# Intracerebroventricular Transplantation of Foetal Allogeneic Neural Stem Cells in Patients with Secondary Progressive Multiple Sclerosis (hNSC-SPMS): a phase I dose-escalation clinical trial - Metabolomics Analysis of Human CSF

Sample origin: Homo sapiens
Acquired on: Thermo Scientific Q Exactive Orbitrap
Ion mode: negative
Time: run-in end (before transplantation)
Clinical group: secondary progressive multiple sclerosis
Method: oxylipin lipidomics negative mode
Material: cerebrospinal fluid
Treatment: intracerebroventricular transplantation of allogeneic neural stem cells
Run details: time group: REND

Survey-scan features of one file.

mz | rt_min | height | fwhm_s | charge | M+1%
475.160 | 5.60 | 3.4e4 | 2 | - | -
512.237 | 5.60 | 2.8e4 | 7 | - | -
585.117 | 5.60 | 2.6e4 | 1 | - | -
469.161 | 5.60 | 2.6e4 | 2 | - | -
503.149 | 5.60 | 2.5e4 | 1 | - | -
667.533 | 5.60 | 7.3e4 | 2 | - | -
725.087 | 5.60 | 7.3e4 | 2 | 1 | 66
411.158 | 5.60 | 4.2e4 | 7 | - | -
125.034 | 5.60 | 3.1e4 | 2 | - | -
112.984 | 5.61 | 2.9e5 | 4 | - | -
303.233 | 5.61 | 1.2e5 | 2 | - | -
143.045 | 5.61 | 5.7e4 | 14 | - | -
283.264 | 5.61 | 2.8e5 | 4 | - | -
653.090 | 5.62 | 1.6e5 | 2 | - | -
355.033 | 5.62 | 1.3e5 | 3 | - | -
151.050 | 5.62 | 5.6e4 | 2 | - | -
639.128 | 5.62 | 1.9e5 | 2 | - | -
120.825 | 5.62 | 1.5e5 | 4 | - | -
393.070 | 5.62 | 1.3e5 | 3 | - | -
240.064 | 5.62 | 1.3e5 | 3 | - | -
643.085 | 5.62 | 1.0e5 | 2 | - | -
419.052 | 5.62 | 1.0e5 | 3 | - | -
253.217 | 5.62 | 9.9e4 | 3 | - | -
550.131 | 5.62 | 9.2e4 | 4 | - | -
139.006 | 5.62 | 8.9e4 | 6 | - | -
524.110 | 5.63 | 3.2e5 | 3 | 1 | 41
112.984 | 5.63 | 3.1e5 | 3 | - | -
565.165 | 5.63 | 3.0e5 | 4 | - | -
460.844 | 5.63 | 2.0e5 | 3 | - | -
461.398 | 5.63 | 1.9e5 | 3 | - | -
281.016 | 5.63 | 1.9e5 | 3 | - | -
635.055 | 5.63 | 1.6e5 | 2 | - | -
633.057 | 5.63 | 1.5e5 | 2 | - | -
208.976 | 5.63 | 1.5e5 | 3 | - | -
283.995 | 5.63 | 1.4e5 | 2 | - | -
567.161 | 5.63 | 1.4e5 | 3 | - | -
507.914 | 5.63 | 1.1e5 | 2 | - | -
561.148 | 5.63 | 1.0e5 | 2 | - | -
461.842 | 5.63 | 1.0e5 | 3 | - | -
375.059 | 5.63 | 9.6e4 | 2 | - | -
301.006 | 5.63 | 8.7e4 | 6 | - | -
120.942 | 5.63 | 7.4e4 | 3 | - | -
355.021 | 5.63 | 7.0e4 | 2 | - | -
339.002 | 5.64 | 2.4e5 | 3 | - | -
431.123 | 5.64 | 1.7e5 | 3 | - | -
529.104 | 5.64 | 1.6e5 | 3 | - | -
115.405 | 5.64 | 1.4e5 | 3 | - | -
530.135 | 5.64 | 9.4e4 | 4 | - | -
340.203 | 5.64 | 6.5e4 | 7 | - | -
537.133 | 5.64 | 2.0e5 | 3 | - | -
549.131 | 5.64 | 1.6e5 | 4 | - | -
579.180 | 5.64 | 9.7e4 | 5 | - | -
566.164 | 5.65 | 1.7e5 | 4 | - | -
134.893 | 5.65 | 8.8e4 | 6 | - | -
269.212 | 5.65 | 6.6e4 | 2 | - | -
449.044 | 5.66 | 2.2e5 | 3 | - | -
525.077 | 5.66 | 1.5e5 | 2 | - | -
491.090 | 5.66 | 1.4e5 | 2 | - | -
495.048 | 5.66 | 1.3e5 | 2 | - | -
377.003 | 5.66 | 7.4e4 | 2 | - | -
195.014 | 5.66 | 5.0e4 | 3 | - | -
367.264 | 5.67 | 7.1e4 | 2 | - | -
725.087 | 5.68 | 2.6e5 | 2 | 1 | 45
418.959 | 5.68 | 6.4e4 | 1 | - | -
707.076 | 5.68 | 1.9e5 | 2 | 1 | 72
581.050 | 5.68 | 1.7e5 | 3 | 1 | 50
509.011 | 5.68 | 1.5e5 | 2 | - | -
358.993 | 5.68 | 1.1e5 | 2 | - | -
583.028 | 5.68 | 9.1e4 | 2 | - | -
511.008 | 5.68 | 3.9e4 | 3 | - | -
118.961 | 5.68 | 3.5e4 | 2 | - | -
143.070 | 5.68 | 2.7e4 | 4 | - | -
315.057 | 5.69 | 2.7e5 | 3 | - | -
300.043 | 5.69 | 2.3e5 | 2 | - | -
313.659 | 5.69 | 2.3e5 | 2 | 1 | 30
136.047 | 5.69 | 1.9e5 | 3 | - | -
167.019 | 5.69 | 1.8e5 | 3 | - | -
285.065 | 5.69 | 1.5e5 | 2 | - | -
717.106 | 5.69 | 1.1e5 | 2 | 1 | 55
241.039 | 5.69 | 1.1e5 | 2 | - | -
490.998 | 5.69 | 9.9e4 | 2 | - | -
133.068 | 5.69 | 9.0e4 | 2 | - | -
169.034 | 5.69 | 8.6e4 | 2 | - | -
735.097 | 5.69 | 8.4e4 | 2 | - | -
283.086 | 5.69 | 8.3e4 | 2 | - | -
734.096 | 5.69 | 6.5e4 | 2 | - | -
227.022 | 5.69 | 6.1e4 | 3 | - | -
584.028 | 5.69 | 5.7e4 | 2 | - | -
422.190 | 5.69 | 5.5e4 | 2 | - | -
312.498 | 5.69 | 3.1e5 | 2 | - | -
164.818 | 5.69 | 2.9e5 | 1 | - | -
165.261 | 5.69 | 2.8e5 | 1 | - | -
225.007 | 5.69 | 1.8e5 | 2 | - | -
357.014 | 5.69 | 1.7e5 | 2 | - | -
239.445 | 5.69 | 9.4e4 | 3 | - | -
223.375 | 5.69 | 8.6e4 | 2 | - | -
243.053 | 5.69 | 7.0e4 | 2 | - | -
312.172 | 5.69 | 6.6e4 | 4 | - | -
713.201 | 5.69 | 6.2e4 | 3 | 1 | 61
378.276 | 5.69 | 5.9e4 | 4 | - | -
343.053 | 5.69 | 3.5e4 | 3 | - | -
156.980 | 5.69 | 2.8e4 | 7 | - | -
672.147 | 5.70 | 1.7e5 | 2 | 1 | 66
211.046 | 5.70 | 1.4e5 | 2 | - | -
301.041 | 5.70 | 1.2e5 | 2 | - | -
210.066 | 5.70 | 1.2e5 | 3 | - | -
595.102 | 5.70 | 1.1e5 | 1 | - | -
238.672 | 5.70 | 9.5e4 | 2 | - | -
222.679 | 5.70 | 8.9e4 | 2 | - | -
150.988 | 5.70 | 8.1e4 | 2 | - | -
313.496 | 5.70 | 7.5e4 | 2 | - | -
296.512 | 5.70 | 5.8e4 | 1 | - | -
750.078 | 5.70 | 4.4e4 | 4 | - | -
523.062 | 5.70 | 4.3e4 | 3 | - | -
314.492 | 5.70 | 3.9e4 | 2 | - | -
206.996 | 5.70 | 3.3e4 | 3 | - | -
162.893 | 5.70 | 2.9e4 | 5 | - | -
165.263 | 5.70 | 1.4e5 | 1 | - | -
749.078 | 5.70 | 4.9e4 | 4 | - | -
745.118 | 5.71 | 1.3e5 | 3 | 1 | 74
299.259 | 5.71 | 2.4e4 | 2 | - | -
127.050 | 5.72 | 1.9e5 | 3 | - | -
187.097 | 5.72 | 2.6e4 | 1 | - | -
449.312 | 5.73 | 2.5e4 | 3 | - | -
475.132 | 5.73 | 3.1e5 | 2 | 1 | 39
751.077 | 5.73 | 2.4e4 | 2 | - | -
544.153 | 5.73 | 2.1e4 | 2 | - | -
795.148 | 5.74 | 1.8e5 | 2 | 1 | 76
521.137 | 5.74 | 1.6e5 | 2 | 1 | 36
613.076 | 5.74 | 1.6e5 | 2 | 1 | 59
785.054 | 5.74 | 1.4e5 | 2 | - | -
787.052 | 5.74 | 7.8e4 | 3 | 1 | 70
432.032 | 5.74 | 4.9e4 | 6 | - | -
568.974 | 5.74 | 2.1e4 | 1 | - | -
732.067 | 5.74 | 2.6e5 | 5 | - | -
659.027 | 5.74 | 2.5e5 | 2 | 1 | 48
733.066 | 5.74 | 2.2e5 | 5 | 1 | 48
669.121 | 5.74 | 1.3e5 | 2 | - | -
655.069 | 5.74 | 9.3e4 | 2 | - | -
115.919 | 5.74 | 7.3e4 | 6 | - | -
701.074 | 5.74 | 3.3e4 | 5 | - | -
127.050 | 5.75 | 2.4e5 | 2 | - | -
641.014 | 5.75 | 4.3e4 | 6 | 1 | 59
597.080 | 5.76 | 1.2e5 | 2 | 1 | 55
216.124 | 5.76 | 2.6e4 | 3 | - | -
589.070 | 5.76 | 1.1e5 | 1 | - | -
771.117 | 5.76 | 8.0e4 | 2 | - | -
715.182 | 5.76 | 3.9e4 | 3 | 1 | 72
111.055 | 5.76 | 2.2e4 | 4 | - | -
696.147 | 5.77 | 2.3e5 | 3 | - | -
701.166 | 5.77 | 2.1e5 | 3 | 1 | 66
423.009 | 5.77 | 1.6e5 | 2 | 1 | 23
347.011 | 5.77 | 1.3e5 | 2 | - | -
465.057 | 5.77 | 1.2e5 | 2 | 1 | 27
695.166 | 5.77 | 1.1e5 | 3 | - | -
539.093 | 5.77 | 1.0e5 | 3 | 1 | 45
711.166 | 5.77 | 6.7e4 | 2 | 1 | 59
681.151 | 5.77 | 6.6e4 | 3 | - | -
772.117 | 5.77 | 6.6e4 | 1 | 1 | 74
389.058 | 5.77 | 4.5e4 | 2 | - | -
393.017 | 5.77 | 4.1e4 | 2 | - | -
704.143 | 5.77 | 3.9e4 | 2 | - | -
477.344 | 5.77 | 3.6e4 | 3 | - | -
705.144 | 5.77 | 3.0e4 | 2 | - | -
350.970 | 5.77 | 2.8e4 | 2 | - | -
680.155 | 5.77 | 2.8e4 | 2 | - | -
419.051 | 5.77 | 3.2e5 | 2 | 1 | 36
697.148 | 5.77 | 1.7e5 | 3 | 1 | 55
304.964 | 5.77 | 1.2e5 | 2 | - | -
710.166 | 5.77 | 8.8e4 | 2 | - | -
274.972 | 5.77 | 5.2e4 | 2 | - | -
453.038 | 5.77 | 4.6e4 | 2 | - | -
301.006 | 5.77 | 4.5e4 | 2 | - | -
519.853 | 5.77 | 4.3e4 | 3 | - | -
688.151 | 5.77 | 3.9e4 | 1 | - | -
725.177 | 5.77 | 3.7e4 | 1 | - | -
232.924 | 5.77 | 3.6e4 | 2 | - | -
739.192 | 5.77 | 3.5e4 | 2 | - | -
741.194 | 5.77 | 2.3e4 | 1 | - | -
571.112 | 5.78 | 9.0e4 | 3 | 1 | 45
463.096 | 5.78 | 7.6e4 | 2 | - | -
682.152 | 5.78 | 6.1e4 | 2 | 1 | 65
343.053 | 5.78 | 4.1e4 | 2 | - | -
414.997 | 5.78 | 2.5e4 | 3 | - | -
625.167 | 5.78 | 2.1e4 | 3 | - | -
719.150 | 5.78 | 2.3e5 | 3 | 1 | 64
240.064 | 5.78 | 2.2e5 | 2 | - | -
224.031 | 5.78 | 2.1e5 | 2 | - | -
746.169 | 5.78 | 7.9e4 | 1 | 1 | 56
167.019 | 5.78 | 6.6e4 | 3 | - | -
211.046 | 5.78 | 5.9e4 | 4 | - | -
773.205 | 5.78 | 5.1e4 | 2 | - | -
415.092 | 5.78 | 4.3e4 | 3 | - | -
299.051 | 5.78 | 2.1e4 | 3 | - | -
164.818 | 5.79 | 1.3e5 | 1 | - | -
210.066 | 5.79 | 7.3e4 | 5 | - | -
519.836 | 5.79 | 5.4e4 | 2 | - | -
211.108 | 5.79 | 2.4e4 | 4 | - | -
165.261 | 5.80 | 1.7e5 | 2 | - | -
756.115 | 5.80 | 9.0e4 | 2 | 1 | 74
522.327 | 5.80 | 7.8e4 | 3 | - | -
239.445 | 5.80 | 4.6e4 | 3 | - | -
223.376 | 5.80 | 4.5e4 | 4 | - | -
169.034 | 5.80 | 3.4e4 | 3 | - | -
524.332 | 5.80 | 2.5e4 | 2 | - | -
641.107 | 5.80 | 3.1e5 | 4 | 1 | 63
734.096 | 5.80 | 1.7e5 | 2 | 1 | 53
490.997 | 5.80 | 1.5e5 | 4 | 1 | 38
164.820 | 5.80 | 9.8e4 | 3 | - | -
222.682 | 5.80 | 3.0e4 | 3 | - | -
587.508 | 5.80 | 2.3e4 | 2 | - | -
255.233 | 5.81 | 1.7e5 | 2 | - | -
447.064 | 5.81 | 1.2e5 | 4 | 1 | 46
741.118 | 5.81 | 5.0e4 | 2 | - | -
283.264 | 5.81 | 3.5e4 | 3 | - | -
357.014 | 5.81 | 1.1e5 | 3 | - | -
600.061 | 5.81 | 2.2e4 | 3 | - | -
144.065 | 5.81 | 2.2e4 | 3 | - | -
667.142 | 5.82 | 1.8e5 | 3 | 1 | 66
685.152 | 5.82 | 1.5e5 | 2 | 1 | 60
721.126 | 5.82 | 6.4e4 | 1 | 1 | 57
731.121 | 5.82 | 3.6e4 | 1 | - | -
797.127 | 5.83 | 1.6e5 | 2 | 1 | 56
793.169 | 5.83 | 1.3e5 | 2 | 1 | 75
761.150 | 5.83 | 1.1e5 | 2 | 1 | 70
283.086 | 5.83 | 5.8e4 | 7 | - | -
206.996 | 5.83 | 4.1e4 | 6 | - | -
463.059 | 5.83 | 3.0e4 | 2 | - | -
579.070 | 5.84 | 2.1e5 | 3 | 1 | 50
625.149 | 5.84 | 1.9e5 | 2 | 1 | 59
715.126 | 5.84 | 1.4e5 | 2 | - | -
655.067 | 5.84 | 1.1e5 | 3 | 1 | 60
716.127 | 5.84 | 1.0e5 | 2 | - | -
581.106 | 5.84 | 7.7e4 | 2 | - | -
565.016 | 5.84 | 5.4e4 | 5 | 1 | 43
492.995 | 5.84 | 3.7e4 | 4 | - | -
641.014 | 5.85 | 3.0e4 | 2 | - | -
115.014 | 5.85 | 2.6e4 | 11 | - | -
713.055 | 5.85 | 4.9e4 | 3 | 1 | 52
149.046 | 5.85 | 4.3e4 | 4 | - | -
657.159 | 5.86 | 2.1e5 | 22 | 1 | 42
520.104 | 5.86 | 1.6e5 | 3 | - | -
727.109 | 5.86 | 3.6e4 | 6 | - | -
124.076 | 5.86 | 2.3e4 | 2 | - | -
653.086 | 5.86 | 2.9e5 | 5 | - | -
521.101 | 5.86 | 1.1e5 | 1 | - | -
750.135 | 5.86 | 4.2e4 | 4 | - | -
729.087 | 5.86 | 3.3e4 | 3 | 1 | 74
659.158 | 5.88 | 3.2e4 | 16 | - | -
779.116 | 5.88 | 2.4e5 | 2 | 1 | 55
654.087 | 5.88 | 1.8e5 | 5 | - | -
283.264 | 5.88 | 1.4e5 | 2 | - | -
159.040 | 5.88 | 4.1e4 | 11 | - | -
238.120 | 5.88 | 2.5e4 | 2 | - | -
206.129 | 5.88 | 2.4e4 | 2 | - | -
224.140 | 5.88 | 2.3e4 | 4 | - | -
200.046 | 5.88 | 2.2e4 | 3 | - | -
773.206 | 5.89 | 4.8e4 | 4 | 1 | 68
767.208 | 5.89 | 4.3e4 | 3 | - | -
594.626 | 5.89 | 3.7e4 | 2 | - | -
196.072 | 5.89 | 2.5e4 | 6 | - | -
177.085 | 5.89 | 2.1e4 | 5 | - | -
567.089 | 5.90 | 2.4e5 | 3 | - | -
719.150 | 5.90 | 1.7e5 | 4 | 1 | 60
749.135 | 5.90 | 1.1e5 | 5 | - | -
655.088 | 5.90 | 1.0e5 | 5 | 1 | 41
752.195 | 5.90 | 8.6e4 | 2 | 1 | 60
563.130 | 5.90 | 6.2e4 | 2 | - | -
766.209 | 5.90 | 3.4e4 | 2 | - | -
769.188 | 5.90 | 2.9e4 | 2 | - | -
569.086 | 5.91 | 8.6e4 | 3 | 1 | 36
768.189 | 5.91 | 2.6e4 | 2 | - | -
713.147 | 5.91 | 2.4e4 | 2 | - | -
175.097 | 5.91 | 2.3e4 | 5 | - | -
466.111 | 5.91 | 2.1e4 | 5 | - | -
669.142 | 5.91 | 3.3e4 | 2 | - | -
117.027 | 5.91 | 2.4e4 | 3 | - | -
182.035 | 5.91 | 2.3e4 | 5 | - | -
449.313 | 5.93 | 4.0e4 | 6 | - | -
133.059 | 5.93 | 2.7e4 | 5 | - | -
176.071 | 5.94 | 2.3e4 | 9 | - | -
275.151 | 5.95 | 2.1e4 | 4 | - | -
767.532 | 5.95 | 5.8e4 | 2 | - | -
741.517 | 5.95 | 3.4e4 | 2 | - | -
297.153 | 5.95 | 2.6e4 | 2 | - | -
122.011 | 5.95 | 2.0e4 | 3 | - | -
563.468 | 5.97 | 7.0e4 | 2 | - | -
491.359 | 5.97 | 6.8e4 | 5 | 1 | 30
156.019 | 5.97 | 2.3e4 | 7 | - | -
189.041 | 5.97 | 2.0e4 | 3 | - | -
781.548 | 5.98 | 4.0e4 | 3 | - | -
795.564 | 5.99 | 5.3e4 | 3 | - | -
473.400 | 5.99 | 4.5e4 | 2 | - | -
769.548 | 5.99 | 3.7e4 | 2 | - | -
126.018 | 5.99 | 2.4e4 | 26 | - | -
265.156 | 6.00 | 2.5e4 | 8 | - | -
159.040 | 6.02 | 2.7e4 | 4 | - | -
214.062 | 6.02 | 2.4e4 | 4 | - | -
226.119 | 6.03 | 2.1e4 | 2 | - | -
170.118 | 6.03 | 2.5e4 | 9 | - | -
193.072 | 6.03 | 2.1e4 | 7 | - | -
120.008 | 6.04 | 2.4e4 | 4 | - | -
179.045 | 6.04 | 2.7e4 | 64 | - | -
150.074 | 6.04 | 2.4e4 | 5 | - | -
226.098 | 6.04 | 2.1e4 | 5 | - | -
233.093 | 6.05 | 2.0e4 | 5 | - | -
497.093 | 6.06 | 3.4e4 | 30 | - | -
155.090 | 6.06 | 2.6e4 | 7 | - | -
228.078 | 6.06 | 2.2e4 | 5 | - | -
112.075 | 6.06 | 2.4e4 | 5 | - | -
117.008 | 6.06 | 2.3e4 | 3 | - | -
225.007 | 6.06 | 2.1e4 | 7 | - | -
239.093 | 6.07 | 2.4e4 | 13 | - | -
132.032 | 6.07 | 2.1e4 | 3 | - | -
214.108 | 6.08 | 2.1e4 | 5 | - | -
163.070 | 6.09 | 2.4e4 | 9 | - | -
200.046 | 6.09 | 2.4e4 | 10 | - | -
156.019 | 6.10 | 2.4e4 | 20 | - | -
143.048 | 6.10 | 2.3e4 | 14 | - | -
168.019 | 6.10 | 2.3e4 | 3 | - | -
141.030 | 6.10 | 2.1e4 | 4 | - | -
272.151 | 6.10 | 2.4e4 | 7 | - | -
202.108 | 6.10 | 2.2e4 | 23 | - | -
618.478 | 6.11 | 5.4e4 | 4 | 1 | 38
253.119 | 6.11 | 2.5e4 | 31 | - | -
226.119 | 6.11 | 2.2e4 | 7 | - | -
146.046 | 6.11 | 2.0e4 | 3 | - | -
226.073 | 6.11 | 2.6e4 | 13 | - | -
120.008 | 6.12 | 2.4e4 | 8 | - | -
189.041 | 6.12 | 2.3e4 | 12 | - | -
201.066 | 6.12 | 2.2e4 | 8 | - | -
213.124 | 6.13 | 2.1e4 | 8 | - | -
117.008 | 6.13 | 2.0e4 | 8 | - | -
159.019 | 6.13 | 2.6e4 | 13 | - | -
170.118 | 6.13 | 2.5e4 | 23 | - | -
174.041 | 6.13 | 2.4e4 | 5 | - | -
215.057 | 6.13 | 2.1e4 | 4 | - | -
256.130 | 6.13 | 2.1e4 | 11 | - | -
225.160 | 6.14 | 2.5e4 | 5 | - | -
276.136 | 6.14 | 2.1e4 | 3 | - | -
263.140 | 6.14 | 2.1e4 | 3 | - | -
150.074 | 6.15 | 2.4e4 | 5 | - | -
153.029 | 6.15 | 2.2e4 | 3 | - | -
113.023 | 6.16 | 2.5e4 | 5 | - | -
160.062 | 6.16 | 2.4e4 | 9 | - | -
119.043 | 6.17 | 2.3e4 | 8 | - | -
177.041 | 6.17 | 2.1e4 | 2 | - | -
180.056 | 6.17 | 2.4e4 | 26 | - | -
142.015 | 6.19 | 2.0e4 | 5 | - | -
114.074 | 6.19 | 2.0e4 | 9 | - | -
511.234 | 6.20 | 2.7e4 | 30 | - | -
202.073 | 6.20 | 2.4e4 | 30 | - | -
112.075 | 6.21 | 2.6e4 | 2 | - | -
215.082 | 6.21 | 2.2e4 | 3 | - | -
160.070 | 6.21 | 2.2e4 | 2 | - | -
222.078 | 6.21 | 2.1e4 | 16 | - | -
191.057 | 6.23 | 2.6e4 | 23 | - | -
154.028 | 6.24 | 3.1e4 | 29 | - | -
127.039 | 6.24 | 2.5e4 | 15 | - | -
186.041 | 6.24 | 2.3e4 | 20 | - | -
193.073 | 6.24 | 2.2e4 | 5 | - | -
141.030 | 6.24 | 2.1e4 | 7 | - | -
201.066 | 6.25 | 2.5e4 | 17 | - | -
214.108 | 6.25 | 2.2e4 | 5 | - | -
148.059 | 6.25 | 2.1e4 | 7 | - | -
196.072 | 6.26 | 2.6e4 | 17 | - | -
275.152 | 6.26 | 2.5e4 | 16 | - | -
168.019 | 6.26 | 2.1e4 | 5 | - | -
265.156 | 6.26 | 2.3e4 | 2 | - | -
224.104 | 6.27 | 2.3e4 | 15 | - | -
233.129 | 6.28 | 2.3e4 | 18 | - | -
159.019 | 6.28 | 2.0e4 | 3 | - | -
225.160 | 6.28 | 2.1e4 | 10 | - | -
228.078 | 6.29 | 2.5e4 | 31 | - | -
214.062 | 6.29 | 2.3e4 | 16 | - | -
274.156 | 6.29 | 2.1e4 | 6 | - | -
128.012 | 6.29 | 2.1e4 | 4 | - | -
162.055 | 6.30 | 2.8e4 | 29 | - | -
231.114 | 6.30 | 2.2e4 | 9 | - | -
165.261 | 6.31 | 2.3e4 | 3 | - | -
223.376 | 6.32 | 2.5e4 | 3 | - | -
136.076 | 6.32 | 2.4e4 | 5 | - | -
120.008 | 6.32 | 2.0e4 | 4 | - | -
194.047 | 6.32 | 2.5e4 | 34 | - | -
258.125 | 6.32 | 2.2e4 | 9 | - | -
196.051 | 6.33 | 2.4e4 | 6 | - | -
215.057 | 6.33 | 2.2e4 | 11 | - | -
145.059 | 6.34 | 2.3e4 | 6 | - | -
189.085 | 6.34 | 2.5e4 | 10 | - | -
117.008 | 6.34 | 2.1e4 | 7 | - | -
226.119 | 6.35 | 2.2e4 | 8 | - | -
209.083 | 6.35 | 2.2e4 | 12 | - | -
108.008 | 6.36 | 2.4e4 | 9 | - | -
272.151 | 6.36 | 2.3e4 | 14 | - | -
239.104 | 6.36 | 2.3e4 | 3 | - | -
115.014 | 6.37 | 2.7e4 | 39 | - | -
141.055 | 6.37 | 2.1e4 | 6 | - | -
155.090 | 6.38 | 2.5e4 | 4 | - | -
212.104 | 6.38 | 2.2e4 | 3 | - | -
265.148 | 6.38 | 2.2e4 | 7 | - | -
